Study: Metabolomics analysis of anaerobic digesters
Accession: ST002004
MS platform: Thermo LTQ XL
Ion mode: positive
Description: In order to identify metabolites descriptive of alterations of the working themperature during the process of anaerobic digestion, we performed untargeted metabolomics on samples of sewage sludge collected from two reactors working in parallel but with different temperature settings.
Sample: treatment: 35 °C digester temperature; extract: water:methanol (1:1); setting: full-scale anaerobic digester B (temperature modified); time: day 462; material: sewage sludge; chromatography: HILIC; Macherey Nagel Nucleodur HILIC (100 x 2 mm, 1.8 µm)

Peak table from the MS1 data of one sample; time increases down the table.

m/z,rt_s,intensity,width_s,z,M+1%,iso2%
290.171,555,1.9e4,29,-,-,-
324.061,555,1.2e4,41,-,-,-
286.128,555,2.1e4,18,-,-,-
112.895,556,1.2e4,21,-,-,-
336.253,557,8.0e4,14,-,-,-
237.090,557,1.4e4,17,-,-,-
391.284,557,1.1e4,50,-,-,-
246.145,558,3.1e4,13,-,-,-
286.129,558,1.6e4,11,-,-,-
345.213,558,1.5e4,40,-,-,-
287.036,559,9.7e4,11,1,9,-
170.128,559,7.9e4,24,1,12,-
176.139,559,4.7e4,23,-,-,-
217.004,559,1.2e4,19,-,-,-
317.182,559,1.1e4,12,-,-,-
309.018,559,9.7e3,11,-,-,-
267.171,559,8.3e3,9,-,-,-
179.048,560,7.7e4,15,-,-,-
120.966,560,4.8e4,52,-,-,-
326.067,560,4.6e4,15,-,-,-
304.063,560,3.0e4,9,-,-,-
379.136,560,2.2e4,16,-,-,-
337.256,560,2.1e4,12,-,-,-
324.992,560,2.1e4,8,-,-,-
316.985,560,1.8e4,32,-,-,-
297.991,560,1.6e4,20,-,-,-
222.005,560,1.2e4,25,-,-,-
241.049,560,1.2e4,41,-,-,-
286.089,560,9.9e3,6,-,-,-
278.955,560,9.2e3,37,-,-,-
218.033,561,2.8e4,47,-,-,-
260.044,561,1.7e4,11,-,-,-
348.053,561,1.4e4,21,-,-,-
297.965,561,9.3e3,26,-,-,-
270.093,561,9.3e3,32,-,-,-
215.139,561,9.0e3,8,-,-,-
192.141,562,9.6e4,61,1,10,-
196.952,562,5.6e4,39,-,-,-
256.939,562,2.5e4,42,-,-,-
183.047,562,1.7e4,41,-,-,-
399.260,562,1.5e4,13,-,-,-
289.032,562,1.1e4,11,-,-,-
324.077,562,1.0e4,6,-,-,-
460.276,562,1.0e4,20,-,-,-
697.898,562,9.0e3,7,-,-,-
320.182,563,2.3e4,27,-,-,-
164.106,563,4.0e4,12,-,-,-
268.103,563,3.8e4,12,-,-,-
286.106,563,3.7e4,11,-,-,-
384.082,563,3.0e4,49,-,-,-
223.074,563,2.2e4,14,-,-,-
86.096,563,1.5e4,24,-,-,-
315.031,563,1.0e4,10,-,-,-
193.145,564,9.5e3,11,-,-,-
219.017,565,6.5e4,51,-,-,-
222.152,565,1.1e4,50,-,-,-
164.097,565,9.8e3,12,-,-,-
326.067,566,5.3e4,29,-,-,-
96.922,566,1.2e4,7,-,-,-
158.986,566,9.0e3,12,-,-,-
180.978,567,3.1e4,45,-,-,-
423.163,567,1.9e4,17,-,-,-
151.096,567,1.2e4,49,-,-,-
166.086,567,1.2e4,10,-,-,-
158.154,567,8.0e3,6,-,-,-
286.106,568,4.7e4,12,-,-,-
305.087,568,1.4e4,36,-,-,-
553.208,568,1.3e4,7,-,-,-
407.188,569,9.0e3,6,-,-,-
168.123,569,8.0e3,11,-,-,-
219.134,570,1.8e5,15,1,10,-
199.039,570,2.9e4,9,-,-,-
164.120,570,1.7e4,5,-,-,-
286.136,570,1.6e4,9,-,-,-
430.266,570,1.5e4,18,-,-,-
214.084,570,1.4e4,23,-,-,-
446.260,570,8.7e3,15,-,-,-
74.096,571,1.9e5,49,-,-,-
274.176,571,3.9e4,17,-,-,-
288.117,571,3.4e4,21,-,-,-
204.142,571,2.5e4,11,-,-,-
430.302,571,2.1e4,11,-,-,-
253.118,571,1.9e4,10,-,-,-
166.113,571,1.3e4,17,-,-,-
389.239,571,1.1e4,14,-,-,-
414.322,571,1.0e4,8,-,-,-
171.132,571,9.3e3,7,-,-,-
286.120,572,4.6e4,17,-,-,-
467.188,572,2.0e4,12,-,-,-
302.196,572,1.6e4,10,-,-,-
709.446,572,1.1e4,9,-,-,-
364.284,572,3.2e4,9,-,-,-
309.098,572,2.5e4,34,-,-,-
286.132,572,1.1e4,7,-,-,-
130.159,573,3.4e5,39,-,-,-
65.019,573,8.9e3,11,-,-,-
74.096,574,2.4e5,15,-,-,-
182.032,574,8.0e3,8,-,-,-
72.080,575,2.5e4,20,-,-,-
343.003,575,1.6e4,15,-,-,-
307.043,575,9.0e3,21,-,-,-
555.241,575,8.4e3,9,-,-,-
145.108,577,3.7e4,7,-,-,-
261.164,577,1.1e4,13,-,-,-
288.122,577,1.1e4,10,-,-,-
305.047,578,1.1e5,18,-,-,-
268.097,578,4.2e4,9,-,-,-
324.063,578,1.6e4,24,-,-,-
511.214,578,9.3e3,7,-,-,-
332.058,579,3.5e5,14,1,7,7
60.044,579,3.2e5,23,-,-,-
164.113,579,7.6e4,21,-,-,-
286.120,579,5.8e4,23,-,-,-
286.107,579,5.8e4,5,-,-,-
322.074,579,5.5e4,20,-,-,-
349.085,579,3.8e4,15,-,-,-
316.063,579,2.6e4,12,-,-,-
221.095,579,2.2e4,14,-,-,-
310.092,579,1.9e4,15,-,-,-
196.918,579,8.0e3,12,-,-,-
260.160,580,7.9e4,14,-,-,-
164.107,580,6.7e4,8,-,-,-
354.040,580,1.5e4,15,-,-,-
220.075,580,1.4e4,18,-,-,-
324.077,580,1.4e4,6,-,-,-
298.116,580,1.3e4,11,-,-,-
178.125,580,4.5e4,51,-,-,-
309.099,580,2.4e4,10,-,-,-
304.186,580,2.3e4,19,-,-,-
362.269,580,2.1e4,7,-,-,-
60.063,580,1.4e4,22,-,-,-
525.863,580,9.5e3,12,-,-,-
385.243,580,8.9e3,10,-,-,-
325.073,581,7.8e4,31,-,-,-
158.996,581,4.8e4,7,-,-,-
370.014,581,2.5e4,16,-,-,-
361.208,581,1.5e4,16,-,-,-
276.155,581,1.3e4,12,-,-,-
232.129,581,1.0e4,12,-,-,-
88.075,582,2.3e5,39,-,-,-
205.118,582,2.5e4,10,-,-,-
189.123,583,1.9e5,10,1,8,-
326.068,583,4.4e4,16,-,-,-
101.071,583,3.9e4,30,-,-,-
331.197,583,1.5e4,9,-,-,-
124.087,583,1.5e4,31,-,-,-
166.113,583,1.3e4,16,-,-,-
105.042,583,1.3e4,7,-,-,-
222.152,583,1.2e4,11,-,-,-
164.094,583,1.0e4,11,-,-,-
164.093,583,8.2e3,15,-,-,-
288.117,584,3.8e4,12,-,-,-
81.988,584,2.8e4,26,-,-,-
609.175,584,2.7e4,12,-,-,-
104.992,584,1.4e4,10,-,-,-
299.037,584,1.1e4,8,-,-,-
114.092,584,9.5e3,4,-,-,-
247.058,585,4.8e4,10,-,-,-
593.201,585,2.1e4,14,-,-,-
158.985,585,9.9e3,9,-,-,-
308.096,586,3.8e5,48,-,-,-
224.070,586,4.7e4,15,-,-,-
306.166,586,1.5e4,4,-,-,-
347.192,586,1.3e4,12,-,-,-
185.128,586,1.3e4,20,-,-,-
100.112,586,1.0e4,9,-,-,-
176.139,587,3.5e5,4,-,-,-
246.145,587,4.1e4,11,-,-,-
197.059,587,4.1e4,8,-,-,-
212.087,587,3.0e4,41,-,-,-
246.206,587,2.6e4,20,-,-,-
165.109,588,3.7e5,24,-,-,-
449.216,588,1.2e5,4,-,-,-
263.178,588,9.0e4,4,-,-,-
281.189,588,4.7e4,4,-,-,-
330.151,588,4.1e4,7,-,-,-
286.099,588,2.0e4,18,-,-,-
553.209,588,1.7e4,12,-,-,-
286.137,588,1.5e4,16,-,-,-
343.023,588,1.4e4,7,-,-,-
268.096,589,3.9e4,13,-,-,-
289.113,589,2.7e4,16,-,-,-
287.121,589,1.5e4,14,-,-,-
146.099,589,1.3e4,12,-,-,-
326.053,589,1.1e4,12,-,-,-
193.143,589,1.0e4,10,-,-,-
286.106,590,5.9e4,19,-,-,-
269.106,590,8.5e3,11,-,-,-
303.059,591,1.3e5,6,-,-,-
643.084,591,1.9e4,26,-,-,-
286.132,591,1.8e4,10,-,-,-
144.101,591,1.6e4,31,-,-,-
164.080,591,1.5e4,17,-,-,-
286.044,591,1.0e4,18,-,-,-
303.108,592,1.7e4,16,-,-,-
327.045,592,1.2e4,5,-,-,-
270.094,592,1.2e4,9,-,-,-
167.110,592,1.1e4,23,-,-,-
195.122,592,8.3e3,9,-,-,-
77.004,592,8.3e3,10,-,-,-
222.112,593,1.3e4,7,-,-,-
303.050,594,6.6e4,17,-,-,-
303.043,594,3.4e4,19,-,-,-
370.295,594,1.8e4,25,-,-,-
307.059,595,2.9e4,17,-,-,-
605.128,596,3.7e5,13,1,22,13
624.150,596,8.5e4,9,1,18,-
321.090,596,4.3e4,17,-,-,-
630.669,596,2.5e4,11,-,-,-
348.126,596,1.2e4,11,-,-,-
301.847,596,1.1e4,16,-,-,-
194.801,596,8.4e3,49,-,-,-
303.094,597,4.0e4,11,-,-,-
302.915,597,3.2e4,19,-,-,-
303.040,597,3.1e4,9,-,-,-
115.086,597,1.2e4,23,-,-,-
303.076,598,1.7e5,17,-,-,-
303.079,598,8.3e4,10,-,-,-
623.158,598,7.6e4,13,-,-,-
323.093,598,5.3e4,14,-,-,-
288.117,598,4.2e4,20,-,-,-
362.105,598,1.9e4,14,-,-,-
319.928,598,1.4e4,15,-,-,-
391.284,598,1.4e4,31,-,-,-
305.057,599,1.7e4,8,-,-,-
307.067,599,1.7e4,16,-,-,-
268.085,599,8.3e3,4,-,-,-
303.086,600,4.9e4,19,-,-,-
303.116,600,1.7e4,7,-,-,-
571.165,600,1.6e4,26,-,-,-
207.159,600,1.5e4,9,-,-,-
303.113,600,1.5e4,13,-,-,-
622.655,600,1.5e4,10,-,-,-
414.321,601,1.5e4,12,-,-,-
286.044,601,1.3e4,11,-,-,-
124.087,601,1.1e4,9,-,-,-
303.054,602,6.4e4,21,-,-,-
303.060,603,1.4e5,8,-,-,-
268.103,603,1.1e5,34,-,-,-
286.123,603,4.1e4,12,-,-,-
303.102,603,3.1e4,17,-,-,-
303.034,603,2.8e4,17,-,-,-
320.072,603,1.3e4,11,-,-,-
361.121,603,1.2e4,25,-,-,-
164.140,603,1.2e4,6,-,-,-
151.096,603,1.9e4,24,-,-,-
168.068,603,1.1e4,7,-,-,-
189.123,604,9.9e4,13,-,-,-
289.113,604,1.9e4,12,-,-,-
303.038,604,1.7e4,10,-,-,-
268.098,605,4.3e4,5,-,-,-
343.019,605,2.3e4,22,-,-,-
287.121,606,2.4e4,9,-,-,-
286.093,606,1.1e4,6,-,-,-
290.106,606,1.1e4,11,-,-,-
229.155,607,3.6e4,10,-,-,-
101.071,607,2.8e4,26,-,-,-
382.041,607,2.2e4,12,-,-,-
270.100,607,1.3e4,12,-,-,-
221.113,607,1.1e4,11,-,-,-
572.160,608,1.3e4,12,-,-,-
341.024,609,3.3e5,18,1,7,4
570.163,609,6.7e4,23,-,-,-
164.117,609,3.0e4,10,-,-,-
279.159,609,1.6e4,49,-,-,-
164.099,609,1.6e4,13,-,-,-
164.139,609,1.4e4,6,-,-,-
164.095,609,1.0e4,12,-,-,-
571.219,610,2.4e4,16,-,-,-
226.122,610,1.4e4,15,-,-,-
194.805,610,9.9e3,25,-,-,-
277.052,610,4.0e4,11,-,-,-
320.088,610,1.7e4,8,-,-,-
124.087,610,1.6e4,10,-,-,-
290.171,610,1.6e4,19,-,-,-
146.099,610,1.4e4,21,-,-,-
449.216,611,1.9e5,13,1,11,9
164.116,611,4.3e4,11,-,-,-
164.103,611,3.3e4,13,-,-,-
286.101,611,2.8e4,28,-,-,-
553.208,611,2.7e4,14,-,-,-
514.261,611,1.8e4,11,-,-,-
286.254,611,1.4e4,62,-,-,-
219.017,612,3.0e4,18,-,-,-
81.988,612,2.2e4,16,-,-,-
474.229,612,1.3e4,15,-,-,-
164.128,612,1.1e4,7,-,-,-
281.189,613,3.9e4,12,-,-,-
146.093,613,3.4e4,4,-,-,-
347.192,613,1.3e4,14,-,-,-
331.172,613,1.3e4,8,-,-,-
300.192,613,1.2e4,5,-,-,-
116.070,614,1.9e5,9,-,-,-
176.139,614,1.2e5,12,-,-,-
330.151,614,4.9e4,18,-,-,-
263.178,614,4.7e4,13,-,-,-
158.996,614,2.9e4,19,-,-,-
204.141,614,2.7e4,19,-,-,-
378.980,614,2.0e4,12,-,-,-
222.152,614,1.6e4,20,-,-,-
322.098,614,1.3e4,6,-,-,-
531.250,614,1.2e4,4,-,-,-
74.096,615,1.6e5,23,-,-,-
401.177,615,5.9e4,10,-,-,-
288.117,615,4.3e4,16,-,-,-
246.206,615,3.6e4,16,-,-,-
212.086,615,3.2e4,22,-,-,-
242.284,615,3.0e4,26,-,-,-
374.228,615,2.0e4,14,-,-,-
360.213,615,1.4e4,8,-,-,-
286.141,615,9.7e3,6,-,-,-
286.087,615,9.4e3,4,-,-,-
164.096,616,1.3e4,8,-,-,-
59.061,616,8.1e3,7,-,-,-
326.067,617,6.0e4,14,-,-,-
611.172,617,2.1e4,9,-,-,-
269.100,617,1.8e4,17,-,-,-
164.122,617,1.6e4,5,-,-,-
270.094,617,1.2e4,12,-,-,-
345.170,618,1.1e5,14,1,13,-
609.175,618,8.3e4,10,-,-,-
346.163,618,6.9e4,15,-,-,-
140.001,618,6.5e4,16,-,-,-
364.091,618,3.9e4,27,-,-,-
136.940,618,2.9e4,15,-,-,-
164.118,618,2.5e4,18,-,-,-
164.100,618,1.7e4,21,-,-,-
288.121,618,1.7e4,26,-,-,-
183.047,618,1.4e4,11,-,-,-
164.081,618,9.6e3,8,-,-,-
64.015,618,3.4e5,9,-,-,-
317.182,618,1.8e4,12,-,-,-
274.274,618,8.5e3,12,-,-,-
123.091,619,1.1e5,17,-,-,-
164.113,619,1.0e5,10,1,14,-
192.141,619,9.0e4,21,-,-,-
286.122,619,5.8e4,17,-,-,-
164.116,619,4.6e4,17,-,-,-
246.145,619,4.0e4,18,-,-,-
286.129,619,2.7e4,12,-,-,-
198.185,619,2.3e4,22,-,-,-
165.107,619,2.2e4,7,-,-,-
150.094,619,2.1e4,36,-,-,-
164.121,619,2.0e4,7,-,-,-
401.287,619,1.3e4,7,-,-,-
268.085,619,1.3e4,12,-,-,-
260.044,619,1.2e4,6,-,-,-
327.069,619,1.0e4,9,-,-,-
466.623,619,9.8e3,4,-,-,-
164.106,620,9.7e4,9,-,-,-
181.028,620,6.8e4,16,-,-,-
268.096,620,5.5e4,16,-,-,-
178.125,620,4.6e4,19,-,-,-
242.087,620,3.5e4,15,-,-,-
610.178,620,2.2e4,11,-,-,-
384.082,620,2.0e4,11,-,-,-
232.129,620,1.9e4,12,-,-,-
199.039,620,1.8e4,23,-,-,-
164.079,620,1.7e4,23,-,-,-
458.636,621,1.8e4,6,-,-,-
158.012,621,1.7e4,6,-,-,-
268.081,621,1.7e4,5,-,-,-
201.026,621,1.7e4,16,-,-,-
375.176,621,1.4e4,5,-,-,-
256.939,621,1.3e4,12,-,-,-
151.096,621,9.7e3,6,-,-,-
100.112,621,8.7e3,5,-,-,-
191.102,622,3.1e4,9,-,-,-
218.033,622,2.2e4,12,-,-,-
81.044,622,8.1e3,5,-,-,-
60.044,623,3.2e5,17,-,-,-
297.159,623,1.9e5,4,-,-,-
90.055,623,2.6e4,8,-,-,-
170.128,623,2.5e4,17,-,-,-
363.006,623,2.2e4,18,-,-,-
402.209,623,1.8e4,4,-,-,-
286.132,623,1.4e4,10,-,-,-
546.193,624,9.2e4,4,-,-,-
240.999,624,1.8e4,8,-,-,-
499.186,625,8.6e4,8,-,-,-
325.073,625,4.3e4,5,-,-,-
541.165,625,2.7e4,4,-,-,-
325.050,626,2.8e5,10,1,8,-
310.092,626,2.7e5,6,-,-,-
593.201,626,1.5e5,6,1,22,13
568.176,626,9.9e4,4,-,-,-
521.167,626,5.8e4,9,-,-,-
263.092,626,1.9e4,9,-,-,-
125.071,626,1.6e4,4,-,-,-
463.302,626,1.3e4,6,-,-,-
79.989,626,2.3e5,5,-,-,-
140.068,626,1.3e5,5,-,-,-
299.044,626,9.2e4,7,-,-,-
477.204,626,7.5e4,7,-,-,-
261.082,626,5.2e4,7,-,-,-
240.103,626,4.1e4,8,-,-,-
81.988,626,1.8e4,6,-,-,-
386.073,626,1.6e4,6,-,-,-
375.250,626,1.4e4,5,-,-,-
120.966,627,3.0e5,9,-,-,-
